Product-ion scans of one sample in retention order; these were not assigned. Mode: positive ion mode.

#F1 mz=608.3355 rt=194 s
msms <- data.frame(mz = c(86.0976, 87.0580, 88.0417, 120.0831, 129.1041, 133.0853, 136.0764, 157.1345, 185.1304, 203.1432, 226.1197, 235.1049, 288.1617, 303.1332, 332.1749, 334.1724, 412.7136, 573.2940),
  i = c(62, 32, 30, 30, 81, 40, 100, 42, 38, 30, 34, 67, 29, 29, 30, 36, 33, 32))

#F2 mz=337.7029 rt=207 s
msms <- data.frame(mz = c(89.0616, 133.0879, 144.0774, 164.0743, 177.1165, 221.1421, 233.0691, 253.1693, 305.1598),
  i = c(98, 100, 38, 36, 64, 37, 83, 36, 42))

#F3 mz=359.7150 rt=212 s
msms <- data.frame(mz = c(80.0539, 86.0990, 87.0466, 89.0614, 124.0802, 131.0699, 133.0874, 134.0899, 177.1163, 217.1038, 321.1259, 349.1862),
  i = c(14, 47, 46, 80, 17, 19, 100, 17, 30, 13, 18, 13))

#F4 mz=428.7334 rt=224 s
msms <- data.frame(mz = c(89.0421, 89.0622, 90.0635, 120.0845, 129.1036, 133.0878, 136.0805, 144.0754, 177.1135, 199.0989, 205.0590, 217.1003, 221.1436, 341.1100, 426.2279, 428.7326),
  i = c(9, 62, 12, 14, 14, 78, 17, 14, 50, 9, 10, 10, 11, 9, 16, 100))

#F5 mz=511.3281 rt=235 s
msms <- data.frame(mz = c(73.0292, 80.0554, 87.0452, 89.0612, 102.0690, 117.0927, 124.0823, 129.1039, 131.0719, 133.0871, 134.0923, 144.0782, 146.0954, 155.1018, 166.0921, 175.0970, 177.1140, 178.1187, 188.1051, 199.1255, 221.1383, 265.1620),
  i = c(4, 3, 4, 58, 11, 2, 9, 4, 4, 100, 4, 18, 6, 9, 7, 4, 58, 3, 7, 4, 17, 3))

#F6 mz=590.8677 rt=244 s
msms <- data.frame(mz = c(89.0619, 102.0694, 110.0727, 117.0927, 120.0806, 124.0823, 129.1057, 131.0707, 133.0875, 136.0791, 155.0995, 177.1129, 221.1431, 271.1436, 343.1668, 344.1740, 345.1794, 466.2350, 468.2502, 469.2557, 470.2608, 589.3095),
  i = c(22, 10, 5, 3, 4, 6, 5, 4, 39, 7, 7, 18, 6, 4, 61, 100, 19, 4, 38, 24, 11, 4))

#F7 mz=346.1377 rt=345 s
msms <- data.frame(mz = c(136.9235, 138.9209, 154.9333, 156.9279, 172.9455, 190.9543, 192.8831, 305.1116, 323.1182, 341.1306),
  i = c(100, 6, 45, 6, 15, 3, 3, 9, 5, 7))

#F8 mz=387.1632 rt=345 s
msms <- data.frame(mz = c(95.0878, 120.9286, 136.9231, 137.9244, 138.9192, 154.9341, 172.9440, 190.9544, 192.8794, 215.1773, 225.1571, 226.1571, 243.1615, 272.8362, 290.8470, 296.2957, 305.1106, 306.1186, 323.1218, 341.1317, 342.1334, 359.1432),
  i = c(3, 4, 100, 3, 5, 49, 21, 5, 3, 2, 3, 2, 4, 3, 3, 2, 26, 4, 21, 24, 2, 4))

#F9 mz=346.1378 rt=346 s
msms <- data.frame(mz = c(96.9965, 136.9230, 138.9185, 154.9335, 172.9460, 190.9564, 225.1579, 305.1116, 323.1222, 341.1296),
  i = c(2, 100, 4, 44, 14, 3, 4, 7, 7, 6))

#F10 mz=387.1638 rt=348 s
msms <- data.frame(mz = c(120.9285, 136.9234, 138.9183, 140.9159, 154.9343, 164.9290, 172.9453, 190.9551, 192.8797, 210.8904, 225.1544, 243.1661, 261.1713, 272.8393, 290.8517, 305.1112, 306.1104, 323.1220, 324.1257, 341.1326, 342.1422, 359.1442),
  i = c(2, 100, 7, 2, 37, 2, 17, 3, 3, 2, 3, 3, 2, 4, 2, 27, 3, 17, 4, 15, 2, 3))

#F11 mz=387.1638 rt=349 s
msms <- data.frame(mz = c(107.0870, 120.9276, 136.9233, 138.9219, 154.9338, 156.9314, 158.9273, 172.9444, 190.9552, 192.8826, 210.8921, 225.1540, 243.1653, 261.1765, 272.8385, 290.8495, 305.1117, 323.1208, 324.1270, 341.1325, 342.1363, 359.1409),
  i = c(2, 2, 100, 4, 47, 2, 2, 14, 5, 3, 2, 2, 4, 4, 5, 4, 14, 18, 2, 10, 2, 3))

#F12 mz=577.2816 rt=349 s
msms <- data.frame(mz = c(142.9401, 144.9376, 289.1463, 311.1273, 312.1303, 313.1283, 329.1358, 330.1367),
  i = c(22, 2, 1, 100, 16, 6, 2, 1))

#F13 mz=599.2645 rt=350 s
msms <- data.frame(mz = c(142.9403, 144.9399, 164.9236, 181.9704, 311.1281, 312.1310, 313.1266, 314.1260, 329.1385, 352.1587, 599.2669),
  i = c(18, 2, 2, 1, 100, 18, 14, 2, 2, 1, 5))

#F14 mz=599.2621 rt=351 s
msms <- data.frame(mz = c(142.9393, 311.1279, 312.1311, 313.1257, 314.1321, 329.1350, 431.0819, 599.2632),
  i = c(20, 100, 16, 10, 1, 2, 1, 8))

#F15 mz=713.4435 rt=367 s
msms <- data.frame(mz = c(89.0610, 133.0862, 713.4438),
  i = c(1, 1, 100))

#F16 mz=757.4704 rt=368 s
msms <- data.frame(mz = c(89.0611, 133.0867, 177.1142, 757.4698),
  i = c(1, 1, 1, 100))

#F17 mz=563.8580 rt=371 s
msms <- data.frame(mz = c(87.0464, 89.0611, 102.0680, 124.0824, 131.0721, 133.0875, 144.0782, 147.0818, 166.0922, 177.1133, 178.1163, 188.1045, 191.1097, 221.1389, 294.2083, 393.2101, 437.2380, 451.2324, 481.2612, 495.2584, 525.2883, 539.2855),
  i = c(14, 65, 16, 9, 10, 100, 43, 21, 24, 56, 8, 11, 10, 25, 10, 25, 23, 9, 23, 11, 36, 16))

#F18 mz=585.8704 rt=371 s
msms <- data.frame(mz = c(89.0615, 124.0829, 133.0875, 144.0778, 147.0819, 155.1012, 166.0930, 177.1138, 191.1078, 210.1182, 221.1382, 316.1872, 317.1924, 349.1868, 393.2132, 437.2392, 438.2352, 481.2632, 525.2897, 539.2945, 569.3165, 583.3093),
  i = c(68, 15, 100, 27, 14, 19, 19, 74, 10, 10, 24, 78, 17, 13, 15, 19, 11, 31, 32, 11, 31, 16))

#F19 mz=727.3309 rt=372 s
msms <- data.frame(mz = c(133.0866, 165.0921, 177.1136, 233.1915, 277.2190, 278.2212, 294.2071, 313.2738, 314.2785, 316.1894, 415.2295, 458.2626, 459.3470, 607.3889, 625.3955, 626.3953, 627.3981, 628.4103, 647.4355, 727.3301),
  i = c(2, 1, 1, 1, 1, 1, 1, 2, 1, 1, 1, 1, 1, 1, 3, 3, 5, 1, 1, 100))

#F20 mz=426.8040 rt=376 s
msms <- data.frame(mz = c(90.0559, 183.1759, 223.1388, 225.1532, 241.1517, 252.2711, 259.1617, 266.1810, 267.1815, 272.2229, 284.1917, 285.1943, 302.2014, 303.2083, 310.1706, 311.1745, 314.1638, 320.2132, 328.1805, 329.1850, 346.1931, 399.2198),
  i = c(49, 7, 20, 9, 17, 9, 13, 99, 15, 14, 94, 19, 45, 7, 100, 18, 5, 6, 84, 15, 13, 11))

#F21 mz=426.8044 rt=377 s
msms <- data.frame(mz = c(90.0563, 223.1394, 225.1553, 241.1496, 243.1664, 252.2728, 254.2115, 259.1609, 266.1808, 267.1824, 284.1916, 285.1939, 302.2036, 303.2053, 310.1713, 311.1750, 314.1673, 320.2131, 328.1819, 329.1863, 346.1913, 399.2169),
  i = c(41, 16, 7, 13, 6, 17, 9, 10, 100, 14, 100, 14, 44, 6, 96, 10, 6, 5, 94, 13, 8, 12))

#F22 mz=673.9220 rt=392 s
msms <- data.frame(mz = c(89.0614, 121.0661, 124.0823, 131.0715, 133.0875, 144.0786, 147.0826, 165.0919, 166.0915, 175.0984, 177.1143, 188.1037, 221.1397, 233.1929, 277.2172, 278.2210, 363.1776, 407.2055, 451.2324, 495.2561, 670.4225, 671.4251),
  i = c(12, 8, 3, 3, 23, 5, 5, 4, 5, 2, 11, 2, 4, 15, 16, 3, 2, 6, 7, 4, 100, 42))

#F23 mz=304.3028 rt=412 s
msms <- data.frame(mz = c(80.0512, 304.3018),
  i = c(13, 100))

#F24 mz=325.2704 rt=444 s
msms <- data.frame(mz = c(114.0249, 325.2689),
  i = c(4, 100))

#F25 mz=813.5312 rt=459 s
msms <- data.frame(mz = c(89.0610, 184.0760, 234.1959, 550.5229, 552.5294, 810.5641, 813.5334),
  i = c(1, 1, 1, 1, 2, 1, 100))

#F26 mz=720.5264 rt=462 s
msms <- data.frame(mz = c(89.0629, 131.0715, 133.0876, 147.0808, 165.0921, 177.1161, 191.1057, 221.1559, 233.1957, 235.1341, 259.2057, 265.1650, 277.2172, 289.2508, 321.2423, 333.2830, 334.2848, 591.3648, 647.4421, 648.4380, 703.4917, 720.5238),
  i = c(36, 20, 100, 12, 36, 40, 18, 40, 23, 12, 15, 33, 49, 21, 15, 46, 14, 34, 40, 13, 40, 77))

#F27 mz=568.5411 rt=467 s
msms <- data.frame(mz = c(107.0885, 113.0985, 156.1496, 165.0950, 170.1561, 171.1591, 184.1684, 216.9296, 241.2281, 382.3712, 383.3755, 399.3993, 439.4266, 456.4508, 550.5405, 551.5199, 552.5283, 568.5427),
  i = c(1, 1, 1, 1, 75, 11, 1, 1, 1, 9, 2, 2, 3, 2, 2, 4, 1, 100))

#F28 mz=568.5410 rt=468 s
msms <- data.frame(mz = c(113.0987, 164.0083, 170.1559, 171.1593, 241.2258, 364.3649, 382.3712, 439.4236, 456.4562, 550.5215, 551.5244, 552.5132, 568.5414),
  i = c(2, 2, 79, 7, 3, 2, 5, 2, 4, 2, 2, 2, 100))

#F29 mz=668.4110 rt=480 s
msms <- data.frame(mz = c(133.0866, 185.9968, 554.3389, 668.4120),
  i = c(6, 7, 13, 100))

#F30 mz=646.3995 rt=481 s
msms <- data.frame(mz = c(89.0613, 237.9376, 646.3959),
  i = c(3, 5, 100))

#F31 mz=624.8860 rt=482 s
msms <- data.frame(mz = c(331.9537, 393.9724, 413.9758, 415.9747, 455.9902, 475.9950, 477.9904, 540.0079, 541.0099, 558.0171, 622.0294, 623.0315, 624.8850),
  i = c(1, 3, 1, 2, 2, 3, 4, 12, 2, 3, 100, 16, 2))

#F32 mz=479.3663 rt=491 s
msms <- data.frame(mz = c(137.0603, 138.0688, 155.0155, 252.0530, 462.4129, 479.3679),
  i = c(13, 3, 5, 3, 3, 100))

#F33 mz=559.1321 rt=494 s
msms <- data.frame(mz = c(185.9914, 207.0347, 209.0334, 223.0649, 224.0678, 225.0620, 227.0423, 268.9976, 282.0556, 283.0502, 285.0103, 286.0137, 287.0078, 299.0602, 300.0701, 301.0613, 301.2130, 355.0683, 356.0726, 357.0686, 358.0715, 559.1313),
  i = c(5, 4, 4, 11, 9, 10, 8, 9, 5, 9, 6, 5, 6, 7, 4, 12, 9, 6, 7, 21, 9, 100))

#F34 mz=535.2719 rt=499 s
msms <- data.frame(mz = c(120.9688, 133.0873, 142.0276, 164.0082, 355.0719, 397.3697, 434.2471, 435.2301, 435.2610, 506.2302, 507.2823, 535.2726),
  i = c(6, 7, 15, 8, 7, 10, 6, 6, 7, 8, 13, 100))

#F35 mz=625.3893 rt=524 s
msms <- data.frame(mz = c(331.9552, 351.9601, 393.9717, 413.9795, 415.9760, 455.9872, 475.9926, 477.9920, 478.9902, 540.0069, 541.0099, 558.0174, 622.0292, 623.0309, 625.3915),
  i = c(2, 2, 3, 2, 2, 3, 3, 5, 1, 11, 2, 5, 100, 24, 3))

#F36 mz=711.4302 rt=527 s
msms <- data.frame(mz = c(121.0655, 133.0882, 213.0455, 233.1925, 277.2185, 538.5156, 539.5216, 567.5562, 568.5414, 692.5583, 695.5762, 708.9526, 709.4847, 709.5854, 711.4305),
  i = c(5, 5, 4, 6, 6, 11, 5, 8, 18, 7, 5, 5, 16, 4, 100))

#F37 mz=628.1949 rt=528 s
msms <- data.frame(mz = c(73.0483, 149.0460, 207.0347, 223.0648, 224.0670, 225.0457, 267.0009, 281.0519, 282.0535, 285.0111, 299.0635, 300.0646, 341.0202, 355.0711, 356.0720, 357.0695, 359.0305, 371.1021, 372.1061, 429.0873, 625.3924, 626.3940),
  i = c(11, 8, 10, 52, 13, 13, 28, 29, 9, 25, 27, 10, 14, 100, 35, 15, 15, 17, 8, 9, 15, 8))

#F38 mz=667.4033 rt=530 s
msms <- data.frame(mz = c(95.0902, 135.1198, 270.2761, 294.2803, 300.2873, 308.2919, 312.2942, 326.3112, 494.4955, 495.5050, 506.4904, 522.4936, 523.4893, 524.5036, 525.5059, 526.5126, 566.5463, 664.4300, 664.4708, 665.4489, 665.6312, 667.4017),
  i = c(5, 3, 6, 3, 4, 4, 8, 7, 6, 3, 5, 8, 31, 100, 31, 11, 6, 4, 4, 3, 4, 71))

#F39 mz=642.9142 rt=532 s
msms <- data.frame(mz = c(147.1181, 233.1892),
  i = c(46, 100))

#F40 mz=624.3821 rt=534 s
msms <- data.frame(mz = c(331.9561, 393.9737, 413.9786, 415.9739, 455.9905, 475.9952, 477.9921, 540.0067, 541.0087, 558.0175, 622.0289),
  i = c(1, 2, 1, 1, 2, 2, 4, 11, 1, 3, 100))

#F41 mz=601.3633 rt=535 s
msms <- data.frame(mz = c(164.0076, 282.2804, 598.4603, 599.4469, 601.3633),
  i = c(3, 5, 4, 4, 100))

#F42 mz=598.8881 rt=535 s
msms <- data.frame(mz = c(95.0867, 120.0877, 233.1903, 282.2816, 289.1746, 346.7891, 407.2015, 595.4354),
  i = c(60, 64, 100, 67, 81, 73, 78, 70))

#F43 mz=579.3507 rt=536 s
msms <- data.frame(mz = c(93.0726, 121.0670, 133.0870, 177.1274, 233.1912, 277.2172, 346.7867, 389.3450, 523.2905, 579.3510),
  i = c(2, 4, 2, 2, 4, 2, 2, 2, 3, 100))

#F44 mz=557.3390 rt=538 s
msms <- data.frame(mz = c(80.9502, 184.8887, 233.1912, 355.0639, 555.4680, 557.3367),
  i = c(3, 3, 4, 4, 3, 100))

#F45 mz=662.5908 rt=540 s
msms <- data.frame(mz = c(284.2943, 294.2816, 312.3029, 494.4960, 522.4909, 523.4923, 524.5051, 525.5034, 659.4796, 660.6139, 662.5865),
  i = c(3, 4, 4, 3, 53, 13, 19, 5, 3, 4, 100))

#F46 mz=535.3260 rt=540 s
msms <- data.frame(mz = c(142.0301, 147.1181, 184.8916, 282.2807, 299.3029, 309.2813, 355.0729, 397.3830, 398.3943, 495.3024, 496.3060, 535.3233),
  i = c(12, 5, 5, 22, 5, 5, 6, 5, 5, 49, 10, 100))

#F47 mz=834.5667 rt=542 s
msms <- data.frame(mz = c(254.2187, 255.2167, 283.0192, 284.0229, 348.2909, 574.5156, 575.5219, 661.4420, 776.5356, 831.5423, 834.5681),
  i = c(1, 3, 13, 2, 2, 12, 3, 1, 2, 2, 100))

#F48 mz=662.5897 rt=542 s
msms <- data.frame(mz = c(312.2903, 370.3519, 494.4946, 495.3029, 522.4937, 523.5004, 524.5092, 660.5799, 662.5856),
  i = c(6, 3, 5, 3, 20, 6, 8, 4, 100))

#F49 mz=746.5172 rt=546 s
msms <- data.frame(mz = c(142.9384, 164.9209, 743.5320, 746.5186),
  i = c(1, 1, 1, 100))

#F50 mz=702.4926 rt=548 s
msms <- data.frame(mz = c(164.0117, 184.0744, 195.0047, 255.2148, 449.2890, 560.5011, 561.4978, 566.5461, 578.5131, 658.4774, 683.5678, 699.4380, 699.9957, 700.4928, 702.4922),
  i = c(1, 1, 1, 1, 1, 2, 1, 1, 1, 2, 1, 1, 1, 1, 100))

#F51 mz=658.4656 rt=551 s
msms <- data.frame(mz = c(95.0842, 133.1028, 164.0081, 184.8873, 284.8146, 294.2443, 348.2685, 357.2811, 405.2731, 500.4641, 516.4767, 522.5096, 614.4443, 658.4668),
  i = c(1, 1, 1, 1, 1, 1, 1, 1, 1, 1, 2, 1, 1, 100))

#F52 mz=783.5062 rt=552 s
msms <- data.frame(mz = c(312.2909, 464.2823, 465.2908, 522.4893, 524.5043, 525.5148, 526.5129, 606.6165, 737.5175, 780.5274, 781.2019, 781.5173, 783.5020),
  i = c(4, 3, 2, 5, 35, 8, 4, 2, 2, 4, 2, 2, 100))

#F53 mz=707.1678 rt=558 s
msms <- data.frame(mz = c(223.0657, 224.0648, 225.0614, 267.0045, 281.0532, 282.0510, 283.0482, 287.0087, 299.0626, 300.0674, 301.0586, 341.0160, 343.0183, 355.0718, 356.0745, 357.0698, 358.0691, 359.0294, 360.0316, 361.0263, 373.0943, 707.1691),
  i = c(8, 3, 4, 4, 4, 4, 4, 4, 5, 3, 3, 3, 3, 11, 9, 14, 4, 3, 4, 3, 3, 100))

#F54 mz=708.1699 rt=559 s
msms <- data.frame(mz = c(225.0674, 301.0609, 339.2714, 355.0707, 356.0766, 357.0754, 358.0827, 360.0249, 362.0285, 375.2542, 414.2993, 427.3203, 432.0905, 463.3317, 524.5017, 566.5605, 694.5712, 705.5222, 706.4458, 706.4943, 708.1696),
  i = c(9, 5, 8, 7, 6, 6, 6, 5, 4, 5, 8, 5, 5, 5, 5, 6, 5, 8, 5, 5, 100))

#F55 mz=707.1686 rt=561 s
msms <- data.frame(mz = c(185.1364, 223.0648, 225.0553, 267.0051, 268.9944, 281.0570, 283.0532, 285.0080, 299.0677, 301.0646, 337.2550, 338.3034, 341.0257, 355.0734, 356.0714, 357.0676, 359.0260, 412.2907, 538.5245, 539.5226, 705.5873, 707.1679),
  i = c(6, 8, 9, 6, 7, 9, 5, 7, 14, 8, 5, 6, 6, 15, 9, 15, 10, 10, 6, 6, 6, 100))

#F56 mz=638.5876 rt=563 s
msms <- data.frame(mz = c(255.2144, 284.8147, 382.3454, 407.2554, 421.2691, 476.4815, 494.4954, 495.4949, 496.4992, 548.4335, 601.4220, 635.1530, 635.4636, 636.4678, 636.5710, 638.5870),
  i = c(4, 2, 4, 1, 2, 2, 17, 11, 2, 2, 4, 1, 14, 6, 4, 100))

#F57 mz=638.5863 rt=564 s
msms <- data.frame(mz = c(67.0547, 161.1316, 184.8891, 255.2119, 282.2739, 382.3442, 383.3515, 494.4945, 495.4960, 496.4982, 538.5195, 601.4191, 602.4201, 622.5632, 635.1465, 635.4641, 636.1447, 636.4130, 636.4764, 636.5763, 638.5891),
  i = c(1, 2, 2, 3, 1, 4, 2, 19, 11, 2, 1, 5, 2, 2, 3, 4, 2, 2, 2, 3, 100))

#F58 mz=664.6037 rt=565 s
msms <- data.frame(mz = c(81.0739, 284.8129, 322.2493, 382.3508, 383.3453, 494.4929, 495.2668, 522.5220, 661.5269, 662.4628, 662.5840, 664.6038),
  i = c(1, 1, 1, 4, 1, 1, 1, 2, 1, 1, 3, 100))

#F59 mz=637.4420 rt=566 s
msms <- data.frame(mz = c(147.1184, 161.1332, 173.1370, 255.2126, 284.8146, 324.2091, 382.3452, 421.2691, 494.4931, 495.4985, 496.5041, 538.5204, 548.4258, 599.4044, 601.4215, 602.4282, 634.1562, 634.4468, 634.5152, 635.1567, 635.4586, 637.4438),
  i = c(2, 2, 2, 3, 2, 3, 4, 7, 54, 19, 4, 4, 4, 3, 4, 2, 3, 4, 3, 5, 22, 100))

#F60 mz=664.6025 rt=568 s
msms <- data.frame(mz = c(363.1548, 382.3479, 494.4922, 626.4205, 661.4627, 662.4600, 662.5414, 662.5843, 664.6033),
  i = c(1, 3, 1, 1, 1, 2, 1, 2, 100))

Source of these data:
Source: Homo sapiens
Acquired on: maXis
Preparation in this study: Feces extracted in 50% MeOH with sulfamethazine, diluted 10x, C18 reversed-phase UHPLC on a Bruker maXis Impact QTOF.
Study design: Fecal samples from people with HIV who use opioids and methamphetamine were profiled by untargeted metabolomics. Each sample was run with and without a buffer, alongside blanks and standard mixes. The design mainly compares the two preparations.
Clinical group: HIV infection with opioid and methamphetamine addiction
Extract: 50% methanol
Method: C18 RP-UHPLC, Bruker maXis Impact
Material: feces
Treatment: no buffer
Data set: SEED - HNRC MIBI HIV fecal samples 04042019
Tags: CMI, SEED, HIV, fecal, Human
Repository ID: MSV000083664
